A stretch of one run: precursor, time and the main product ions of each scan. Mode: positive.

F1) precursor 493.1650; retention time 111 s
25-100%: 250.0792, 134.0322, 266.0746
5-25%: 250.1037, 266.0508, 250.0536, 335.6537
0-5%: 82.9022, 258.8862, 297.0432, 148.9594

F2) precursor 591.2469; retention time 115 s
25-100%: 426.1899, 315.1216, 333.0876, 130.0864
5-25%: 351.0981, 297.1121, 333.1259, 534.4674, 589.6934, 499.2846, 68.0780

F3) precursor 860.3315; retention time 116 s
25-100%: 276.1224
5-25%: 306.1328, 698.2792, 650.2584, 501.1992, 457.2094, 860.3298
0-5%: 161.0593, 116.0707

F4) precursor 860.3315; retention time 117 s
25-100%: 276.1226
5-25%: 698.2788, 306.1331, 650.2598, 860.3299, 457.2094, 501.1980
0-5%: 116.0707

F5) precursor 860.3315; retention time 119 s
25-100%: 276.1227
5-25%: 698.2764, 650.2600, 306.1330, 457.2099, 501.2004, 860.3314
0-5%: 476.2937, 751.1533, 116.0705

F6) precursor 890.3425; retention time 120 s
25-100%: 306.1330
5-25%: 191.0700, 728.2891, 116.0704, 890.3373
0-5%: 82.9203, 307.3504, 267.9875, 271.8999, 86.9400, 63.9908

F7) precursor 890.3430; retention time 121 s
25-100%: 306.1332
5-25%: 191.0696, 728.2897, 890.3365
0-5%: 747.5596, 116.0708, 680.2708, 531.2067, 366.0160, 384.7766

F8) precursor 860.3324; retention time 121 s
25-100%: 276.1227
5-25%: 306.1330, 698.2769, 501.1978, 650.2597, 860.3341
0-5%: 763.5141, 809.8560, 731.6114, 794.8729, 322.7604, 350.7675, 271.7654

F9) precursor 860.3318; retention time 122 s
25-100%: 276.1224
5-25%: 698.2753, 746.1541, 650.2574, 457.2073, 501.1979, 596.2946, 306.1341, 704.0211, 275.1613, 90.9743, 106.9368, 228.2361, 366.2835

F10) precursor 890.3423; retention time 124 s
25-100%: 306.1328
5-25%: 191.0701, 116.0707, 746.1765, 728.2867, 680.2672, 670.5484, 295.0089, 609.7297, 144.9683
0-5%: 549.3087, 237.2709, 66.8821

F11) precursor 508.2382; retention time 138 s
25-100%: 132.1017, 86.0967
5-25%: 179.0697, 406.2670, 137.0594
0-5%: 377.1794, 57.0196, 74.0010, 60.0111, 276.9668, 179.8318, 82.8759, 72.9961

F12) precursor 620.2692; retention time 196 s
25-100%: 232.1330, 620.2687
5-25%: 262.1435
0-5%: 271.8906, 241.8102, 210.8498, 413.9755, 409.1300, 161.0592, 524.7183, 88.0405

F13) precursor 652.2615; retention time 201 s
25-100%: 294.1327
5-25%: 448.1366, 447.1342, 261.0545, 294.1631, 191.0703, 188.0698, 403.1117, 262.0579, 140.0708, 292.1180, 442.5325, 576.7850, 122.1534, 589.8549
0-5%: 330.0431, 429.4079

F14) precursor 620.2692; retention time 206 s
25-100%: 232.1327, 193.0857, 161.0593
5-25%: 262.1430, 620.2684, 191.0702
0-5%: 579.5005, 226.9760, 519.4434, 351.1263, 136.8268, 502.2920, 336.4165

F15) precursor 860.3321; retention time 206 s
25-100%: 276.1223
5-25%: 650.2583, 698.2775, 501.1979, 306.1316, 457.2086, 860.3336, 600.3765, 406.3048, 788.3419, 277.7261, 169.1657, 95.1056, 74.9740, 64.0885

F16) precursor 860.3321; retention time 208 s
25-100%: 276.1224
5-25%: 650.2570, 698.2790, 306.1334, 501.1983, 860.3330, 457.2093
0-5%: 116.0708, 161.0599, 806.6803, 746.1456

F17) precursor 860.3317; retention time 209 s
25-100%: 276.1224
5-25%: 698.2781, 306.1331, 650.2573, 501.1943, 457.2104, 860.3313

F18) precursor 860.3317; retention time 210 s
25-100%: 276.1226
5-25%: 650.2549, 698.2757, 306.1323, 501.2006, 860.3307, 457.2102
0-5%: 191.0712, 747.5272

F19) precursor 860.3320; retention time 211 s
25-100%: 276.1225
5-25%: 698.2786, 306.1335, 650.2607, 457.2074, 860.3440
0-5%: 745.4276, 817.5338, 423.9402, 445.0753, 648.5598

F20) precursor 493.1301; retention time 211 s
25-100%: 205.0464, 266.0758
5-25%: 67.5709, 80.6271, 65.7196

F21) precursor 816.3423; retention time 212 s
25-100%: 232.1327
5-25%: 816.3386, 262.1427, 747.5569, 590.2082
0-5%: 646.3689, 381.1743, 111.0902, 59.0078

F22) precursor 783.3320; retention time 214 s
25-100%: 425.2066, 177.0541, 783.3345, 249.1591
5-25%: 621.2794, 176.0706, 385.7030, 82.8986, 364.4218, 257.8127, 82.8925

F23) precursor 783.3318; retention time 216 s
25-100%: 425.2057, 177.0545, 783.3333, 621.2770
5-25%: 176.0707, 249.1592, 424.1998, 232.1324, 573.2579
0-5%: 472.8931, 145.0278, 114.0147, 178.0858, 614.4793, 675.3185, 411.2491, 655.7128, 734.2843

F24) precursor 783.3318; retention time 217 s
25-100%: 425.2062, 177.0542, 783.3295, 176.0701
5-25%: 621.2797, 249.1598, 178.0859, 232.1336, 424.1999, 423.1929, 247.1424, 161.0592, 248.1261
0-5%: 573.2582, 275.1379, 268.7436, 756.2638, 199.0291

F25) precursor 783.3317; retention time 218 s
25-100%: 425.2060, 177.0543, 783.3293, 249.1580
5-25%: 176.0701, 621.2771, 424.1966, 573.2583, 232.1329, 248.1277
0-5%: 409.1768, 275.1390, 456.6756, 437.4969, 256.1132, 131.9946, 118.0310

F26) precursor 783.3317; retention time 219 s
25-100%: 425.2062, 177.0544, 783.3280, 249.1592
5-25%: 176.0703, 621.2778, 424.1993, 232.1324, 409.1726, 573.2567
0-5%: 246.1364, 248.1253, 178.0863, 723.9548, 628.9757, 216.0910, 201.1893

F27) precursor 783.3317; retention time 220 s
25-100%: 425.2057, 177.0542, 783.3326, 176.0700, 249.1596
5-25%: 621.2779, 573.2599, 424.1963, 232.1322, 409.1733
0-5%: 161.0589, 248.1271, 275.1365, 169.1986, 376.4394, 83.1082, 122.0336

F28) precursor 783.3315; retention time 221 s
25-100%: 425.2065, 177.0544, 783.3350, 249.1596
5-25%: 176.0700, 621.2804, 232.1331, 424.1963, 573.2571
0-5%: 247.1434, 423.1896, 747.5696, 248.1286, 505.2982, 178.0853, 283.2342, 140.1517, 189.8295

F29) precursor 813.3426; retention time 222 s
25-100%: 455.2169, 177.0542, 425.2063, 206.0814, 651.2908, 279.1710
5-25%: 813.3351, 176.0701, 249.1605, 453.1953, 82.9173, 247.1407, 424.1956, 565.8989, 232.1344, 248.1284, 546.7345, 82.9125

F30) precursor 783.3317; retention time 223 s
25-100%: 425.2062, 177.0542, 783.3344, 249.1593, 176.0702
5-25%: 621.2808, 424.1989, 232.1326, 423.1906, 178.0853
0-5%: 573.2566, 607.2855, 248.1265, 611.6046, 275.1375, 161.0596, 409.1757, 420.7774

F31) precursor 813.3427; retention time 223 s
25-100%: 455.2159, 177.0543, 425.2053, 206.0808, 651.2896
5-25%: 813.3425, 176.0705, 279.1698, 249.1601, 454.2053, 453.2040, 265.1541, 424.1975, 232.1328, 733.9710, 248.1230, 79.9336, 82.0309

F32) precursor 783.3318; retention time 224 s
25-100%: 425.2061, 177.0544, 783.3341, 249.1593, 176.0702
5-25%: 621.2805, 424.1981, 232.1324, 573.2581, 178.0864
0-5%: 248.1273, 409.1761, 247.1421, 745.1685, 177.0780, 423.1907

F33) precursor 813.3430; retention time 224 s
25-100%: 455.2166, 177.0543, 206.0807, 425.2059, 651.2879, 279.1692
5-25%: 813.3380, 176.0703, 249.1583, 453.1978, 265.1537, 603.2662, 191.0696, 456.1724, 262.1436, 145.0282, 248.1271, 188.1866

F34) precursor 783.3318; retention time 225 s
25-100%: 425.2058, 177.0543, 176.0702, 783.3332, 249.1596
5-25%: 621.2823, 232.1326, 424.1989, 573.2563, 409.1723
0-5%: 248.1283, 247.1425, 145.0285

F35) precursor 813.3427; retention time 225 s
25-100%: 455.2165, 177.0544, 425.2060, 206.0808, 651.2883, 813.3405
5-25%: 279.1698, 176.0702, 249.1597, 453.2016, 191.0697, 262.1434, 454.2091, 265.1543, 248.1283, 424.1985, 603.2675, 247.1450

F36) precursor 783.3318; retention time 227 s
25-100%: 425.2063, 177.0543, 783.3326, 176.0703, 249.1592
5-25%: 621.2794, 232.1321, 424.1980, 573.2546, 248.1271, 409.1752, 275.1385
0-5%: 178.0860, 423.1933, 177.0782, 161.0594, 247.1443

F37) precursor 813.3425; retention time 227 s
25-100%: 455.2169, 177.0543, 651.2905, 425.2065, 206.0806, 813.3416, 279.1706
5-25%: 176.0706, 603.2676, 454.2091, 191.0697, 453.2010, 249.1593, 248.1277, 424.1993, 262.1428, 265.1536, 145.0284

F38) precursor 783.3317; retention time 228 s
25-100%: 425.2061, 177.0544, 176.0704, 783.3326, 249.1591
5-25%: 621.2784, 424.1987, 232.1321, 409.1757, 573.2593, 248.1282
0-5%: 178.0852, 423.1906, 161.0594, 275.1377, 607.2841

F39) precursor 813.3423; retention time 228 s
25-100%: 455.2169, 177.0542, 425.2065, 206.0807, 651.2910
5-25%: 279.1697, 813.3400, 176.0705, 454.2095, 249.1595, 603.2703, 191.0704, 248.1289, 423.1905, 265.1534, 424.1982, 262.1449
0-5%: 453.2013

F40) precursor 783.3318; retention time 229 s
25-100%: 425.2061, 177.0542, 783.3306, 176.0703
5-25%: 249.1593, 621.2795, 424.1968, 232.1325, 573.2599
0-5%: 423.1909, 247.1435, 178.0862, 248.1281, 409.1746

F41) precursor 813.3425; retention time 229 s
25-100%: 455.2163, 177.0544, 206.0807, 425.2063, 651.2912, 279.1693
5-25%: 813.3399, 176.0707, 249.1589, 191.0699, 453.2029, 262.1427, 248.1282, 265.1543, 603.2711
0-5%: 454.2049, 232.1333, 305.1502

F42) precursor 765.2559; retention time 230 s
25-100%: 765.2516, 603.2010
5-25%: 746.1603, 177.0528, 185.0418, 590.5422, 554.0641, 448.2713, 584.1362, 365.1502, 214.1585, 143.8501

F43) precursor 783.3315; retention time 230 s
25-100%: 425.2059, 177.0542, 176.0702, 783.3312, 249.1592
5-25%: 621.2815, 424.1980, 573.2571, 232.1329, 178.0858, 409.1753
0-5%: 275.1388, 248.1272, 607.2880, 423.1897

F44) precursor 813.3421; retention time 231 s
25-100%: 455.2168, 177.0542, 206.0806, 425.2057
5-25%: 279.1697, 813.3403, 651.2883, 191.0700, 176.0702, 453.1998, 454.2071, 249.1600, 265.1541, 262.1430, 248.1283, 603.2682
0-5%: 424.1994, 208.0968

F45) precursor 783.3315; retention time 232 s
25-100%: 425.2059, 177.0543, 783.3318, 176.0702
5-25%: 249.1591, 621.2790, 424.1980, 573.2559, 232.1324
0-5%: 178.0858, 423.1918, 409.1758, 275.1384, 247.1445, 248.1279

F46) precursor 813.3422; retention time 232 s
25-100%: 455.2167, 177.0543, 206.0808, 279.1700, 425.2056
5-25%: 813.3427, 651.2886, 176.0698, 191.0697, 453.1997, 454.2070, 265.1544, 262.1429, 603.2673, 208.0963
0-5%: 249.1589, 248.1269, 232.1334

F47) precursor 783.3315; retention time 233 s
25-100%: 425.2060, 177.0543, 176.0703, 783.3312
5-25%: 249.1592, 621.2784, 424.1967, 232.1326, 573.2594, 423.1907, 248.1284
0-5%: 409.1733, 275.1380, 178.0859, 247.1435, 607.2858

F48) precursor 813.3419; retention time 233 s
25-100%: 455.2166, 177.0543, 206.0807, 279.1698
5-25%: 813.3412, 425.2068, 651.2878, 453.2019, 191.0696, 176.0702, 265.1545, 454.2081, 208.0969, 262.1432, 603.2684, 249.1590
0-5%: 248.1277, 424.2016

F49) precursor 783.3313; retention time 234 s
25-100%: 425.2058, 177.0542, 176.0702, 783.3311
5-25%: 249.1592, 621.2791, 424.1982, 232.1327, 573.2581
0-5%: 178.0854, 248.1276, 423.1890, 275.1378, 409.1735, 247.1434

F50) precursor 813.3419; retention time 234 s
25-100%: 455.2166, 177.0542, 206.0807
5-25%: 279.1696, 425.2060, 651.2894, 813.3407, 454.2076, 265.1534, 191.0697, 453.2009, 176.0699, 262.1423, 603.2667, 249.1596, 248.1271
0-5%: 208.0954, 145.0279

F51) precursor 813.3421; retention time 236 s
25-100%: 455.2165, 177.0543, 206.0808
5-25%: 279.1698, 813.3428, 651.2893, 425.2063, 191.0697, 454.2100, 453.1996, 262.1432, 265.1541, 248.1268, 603.2672
0-5%: 176.0705, 208.0956

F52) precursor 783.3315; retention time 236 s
25-100%: 425.2061, 177.0543, 783.3326, 176.0703
5-25%: 249.1594, 621.2809, 424.1985, 232.1330, 573.2583, 248.1269, 423.1890
0-5%: 409.1747, 178.0860, 275.1389, 161.0596

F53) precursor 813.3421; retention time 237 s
25-100%: 455.2167, 177.0543, 206.0808
5-25%: 279.1696, 813.3408, 651.2897, 425.2059, 453.2009, 191.0697, 454.2093, 262.1430, 265.1543, 603.2661, 248.1272
0-5%: 176.0705, 305.1493, 208.0965

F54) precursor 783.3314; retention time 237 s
25-100%: 425.2060, 177.0542, 783.3309, 176.0702
5-25%: 249.1593, 424.1973, 621.2788, 573.2579, 232.1330
0-5%: 178.0863, 423.1923, 409.1734, 248.1274, 275.1385, 247.1439

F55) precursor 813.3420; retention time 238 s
25-100%: 455.2167, 177.0543, 206.0807
5-25%: 279.1697, 813.3423, 651.2890, 425.2053, 454.2080, 191.0699, 262.1433, 453.2007, 265.1537, 603.2685, 248.1278
0-5%: 208.0960, 176.0703

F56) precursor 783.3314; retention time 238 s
25-100%: 425.2061, 177.0543, 176.0703, 783.3313
5-25%: 249.1591, 424.1985, 621.2793, 232.1328, 573.2578, 248.1275
0-5%: 423.1898, 275.1383, 409.1750, 247.1440, 178.0863

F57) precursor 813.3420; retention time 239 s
25-100%: 455.2167, 177.0543, 206.0808
5-25%: 279.1697, 813.3417, 651.2900, 425.2057, 265.1539, 191.0699, 454.2087, 453.2010, 262.1436, 603.2688
0-5%: 248.1271, 249.1597, 208.0959, 176.0701

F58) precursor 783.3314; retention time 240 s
25-100%: 425.2061, 177.0543, 783.3323, 176.0703
5-25%: 249.1592, 621.2796, 232.1329, 424.1979, 573.2576, 178.0859, 248.1268
0-5%: 409.1750, 423.1913, 247.1436, 275.1376, 607.2814

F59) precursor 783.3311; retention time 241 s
25-100%: 425.2061, 177.0543, 783.3315, 176.0704, 249.1592, 621.2797
5-25%: 232.1328, 424.1986, 573.2585, 248.1270
0-5%: 178.0862, 423.1901, 275.1385, 409.1729, 161.0593, 247.1436, 607.2843, 145.0286

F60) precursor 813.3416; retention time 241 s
25-100%: 455.2166, 177.0542, 206.0807, 425.2058, 651.2892
5-25%: 279.1696, 813.3423, 176.0703, 249.1588, 454.2094, 265.1540, 453.2008, 248.1279, 191.0700, 262.1432, 603.2678
0-5%: 424.1997, 232.1327

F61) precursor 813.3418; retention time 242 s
25-100%: 455.2167, 177.0543, 206.0808
5-25%: 279.1698, 813.3409, 651.2892, 425.2064, 265.1540, 454.2091, 453.2004, 191.0697, 262.1436, 603.2674
0-5%: 248.1274, 208.0965, 176.0701

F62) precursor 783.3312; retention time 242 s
25-100%: 425.2061, 177.0542, 176.0703, 783.3307
5-25%: 249.1590, 621.2808, 232.1329, 424.1994, 573.2599
0-5%: 409.1724, 423.1925, 178.0860, 247.1440, 275.1381

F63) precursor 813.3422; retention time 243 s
25-100%: 455.2168, 177.0543, 206.0808
5-25%: 279.1697, 813.3436, 454.2093, 651.2900, 265.1539, 191.0701, 262.1429, 453.2001, 248.1279
0-5%: 603.2708, 208.0960

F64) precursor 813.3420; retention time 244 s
25-100%: 455.2169, 206.0808, 177.0543
5-25%: 279.1697, 813.3398, 454.2089, 265.1543, 191.0696, 651.2894, 453.2019
0-5%: 603.2673, 262.1436, 425.2063, 248.1270, 208.0960

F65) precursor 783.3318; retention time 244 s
25-100%: 425.2061, 177.0544, 783.3318, 176.0704
5-25%: 249.1595, 621.2769, 424.1978, 573.2589, 232.1329
0-5%: 423.1893, 178.0863, 409.1747, 248.1277

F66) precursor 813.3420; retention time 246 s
25-100%: 455.2167, 177.0543, 206.0807
5-25%: 279.1695, 813.3411, 425.2060, 191.0698, 651.2894, 454.2090, 265.1539, 248.1273, 453.2013, 262.1433, 176.0703, 208.0963
0-5%: 603.2697, 249.1592

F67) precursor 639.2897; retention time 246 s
25-100%: 477.2378, 639.2903, 248.1276
5-25%: 177.0544, 230.1170

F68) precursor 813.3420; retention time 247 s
25-100%: 455.2167, 177.0543, 206.0807
5-25%: 279.1696, 813.3416, 651.2886, 191.0699, 425.2063, 265.1537, 453.2009, 262.1432, 454.2091, 248.1273, 603.2692
0-5%: 208.0964, 176.0703

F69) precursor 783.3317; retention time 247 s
25-100%: 425.2061, 177.0543, 176.0703, 783.3317
5-25%: 249.1592, 424.1982, 573.2585, 232.1329, 621.2782
0-5%: 409.1753, 248.1270, 423.1894, 275.1380, 178.0861, 247.1431, 607.2844

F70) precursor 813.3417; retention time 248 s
25-100%: 455.2169, 206.0808, 177.0543
5-25%: 279.1697, 813.3422, 191.0700, 454.2109, 265.1543, 651.2875, 453.2007, 262.1432, 603.2726
0-5%: 248.1277, 208.0966

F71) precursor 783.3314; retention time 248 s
25-100%: 425.2061, 177.0543, 176.0703, 783.3316
5-25%: 249.1592, 424.1984, 621.2791, 573.2585, 232.1327
0-5%: 409.1751, 248.1274, 423.1909, 178.0860, 275.1383

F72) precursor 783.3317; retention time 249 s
25-100%: 425.2061, 177.0543, 176.0704, 783.3321, 249.1593
5-25%: 621.2755, 424.1984, 573.2604, 232.1331, 423.1904
0-5%: 409.1749, 607.2844, 248.1274, 275.1381, 247.1436, 178.0864, 177.0779

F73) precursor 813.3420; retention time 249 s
25-100%: 455.2168, 206.0808, 177.0543
5-25%: 279.1695, 454.2084, 813.3452, 191.0699, 265.1540, 651.2850, 453.2014, 603.2681, 262.1442
0-5%: 248.1276, 208.0966

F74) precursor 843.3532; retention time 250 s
25-100%: 455.2168, 206.0807, 177.0544
5-25%: 279.1695, 454.2086, 681.2933, 843.3474, 265.1542, 191.0695
0-5%: 453.2004, 262.1434, 208.0959, 633.2781

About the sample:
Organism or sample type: Celtis occidentalis
Acquired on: Orbitrap Fusion
Study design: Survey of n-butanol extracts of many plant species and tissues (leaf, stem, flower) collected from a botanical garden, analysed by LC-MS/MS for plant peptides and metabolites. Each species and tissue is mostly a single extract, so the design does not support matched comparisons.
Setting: botanical garden, adult live plants
Material: stem
Study: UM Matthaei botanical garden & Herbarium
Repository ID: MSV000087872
